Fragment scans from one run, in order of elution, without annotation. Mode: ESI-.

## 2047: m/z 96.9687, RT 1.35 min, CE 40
Dominant (50-100%): [78.958]
Minor (5-20%): [79.956]

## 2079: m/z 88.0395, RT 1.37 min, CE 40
Dominant (50-100%): [88.039]
Trace (0-5%): [52.467]

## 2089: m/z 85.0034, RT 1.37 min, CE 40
Dominant (50-100%): [85.003]
Trace (0-5%): [57.034	57.992]

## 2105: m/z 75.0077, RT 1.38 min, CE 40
Dominant (50-100%): [75.008]
Trace (0-5%): [72.992]

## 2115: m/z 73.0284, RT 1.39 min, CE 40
Dominant (50-100%): [73.028]
Minor (5-20%): [72.992]

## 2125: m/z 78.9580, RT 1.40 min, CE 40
Dominant (50-100%): [63.961	78.958]

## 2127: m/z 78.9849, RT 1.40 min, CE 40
Dominant (50-100%): [63.961]
Minor (5-20%): [78.985]

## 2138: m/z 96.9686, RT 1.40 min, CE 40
Dominant (50-100%): [78.958]
Minor (5-20%): [79.956]

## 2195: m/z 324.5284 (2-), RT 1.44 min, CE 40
Dominant (50-100%): [78.958	111.019	150.041]
Major (20-50%): [110.035	133.014	211.001]
Minor (5-20%): [96.968	116.071	158.924	174.979	183.112	192.991	227.103	324.533	326.030	538.035]
Trace (0-5%): [74.024	219.065]

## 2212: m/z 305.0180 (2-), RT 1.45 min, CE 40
Dominant (50-100%): [111.019]
Minor (5-20%): [74.024	78.958	96.969	110.035	112.936	211.000]
Trace (0-5%): [80.964	104.034	143.118	155.119	158.923	159.047	174.979	212.140	274.141	275.143	499.015]

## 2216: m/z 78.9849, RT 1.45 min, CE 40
Dominant (50-100%): [63.961]
Minor (5-20%): [78.985]

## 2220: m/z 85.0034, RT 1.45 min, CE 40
Dominant (50-100%): [85.003]
Minor (5-20%): [57.992]
Trace (0-5%): [55.018]

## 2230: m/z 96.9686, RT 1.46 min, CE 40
Dominant (50-100%): [78.958]
Minor (5-20%): [79.956]

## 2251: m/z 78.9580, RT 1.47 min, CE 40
Dominant (50-100%): [63.961]
Major (20-50%): [78.958]

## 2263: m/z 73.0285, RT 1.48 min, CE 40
Dominant (50-100%): [73.028]
Minor (5-20%): [72.992]

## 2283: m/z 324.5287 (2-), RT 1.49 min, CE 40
Dominant (50-100%): [78.958	111.019	150.041]
Major (20-50%): [133.014]
Minor (5-20%): [74.023	96.968	110.035	116.070	158.924	174.978	176.070	183.112	211.001	219.064	227.103	305.504	324.528	538.034]

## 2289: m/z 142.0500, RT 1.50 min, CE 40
Dominant (50-100%): [142.049]
Trace (0-5%): [97.266]

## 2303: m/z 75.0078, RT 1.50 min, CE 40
Dominant (50-100%): [75.008]
Trace (0-5%): [72.992]

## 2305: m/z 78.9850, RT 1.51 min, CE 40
Dominant (50-100%): [63.961]
Minor (5-20%): [78.985]

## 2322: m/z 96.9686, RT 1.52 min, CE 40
Dominant (50-100%): [78.958]
Minor (5-20%): [79.956]

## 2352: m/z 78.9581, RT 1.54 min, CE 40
Dominant (50-100%): [63.961	78.958]

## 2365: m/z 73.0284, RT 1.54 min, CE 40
Dominant (50-100%): [73.028]
Trace (0-5%): [72.992]

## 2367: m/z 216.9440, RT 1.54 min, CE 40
Dominant (50-100%): [116.927]
Major (20-50%): [96.959]
Minor (5-20%): [86.023	99.924	100.932	115.920	154.943	173.064	198.934	199.850	216.944]
Trace (0-5%): [87.027	88.040	116.070	128.963	172.061	173.090	187.106]

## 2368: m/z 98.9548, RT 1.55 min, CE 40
Dominant (50-100%): [98.954]
Trace (0-5%): [55.018	71.012	78.957	80.962	81.952]

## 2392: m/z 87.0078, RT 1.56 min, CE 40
Dominant (50-100%): [87.007]
Minor (5-20%): [61.710]

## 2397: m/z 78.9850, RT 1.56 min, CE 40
Dominant (50-100%): [63.961]
Minor (5-20%): [78.985]

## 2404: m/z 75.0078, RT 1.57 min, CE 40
Dominant (50-100%): [75.008]
Minor (5-20%): [72.992]

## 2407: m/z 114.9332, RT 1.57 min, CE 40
Dominant (50-100%): [114.933]
Minor (5-20%): [71.013	97.930]

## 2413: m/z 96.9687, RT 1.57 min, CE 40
Dominant (50-100%): [78.958]
Minor (5-20%): [79.956]

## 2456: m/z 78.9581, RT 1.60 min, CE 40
Dominant (50-100%): [63.961	78.958]
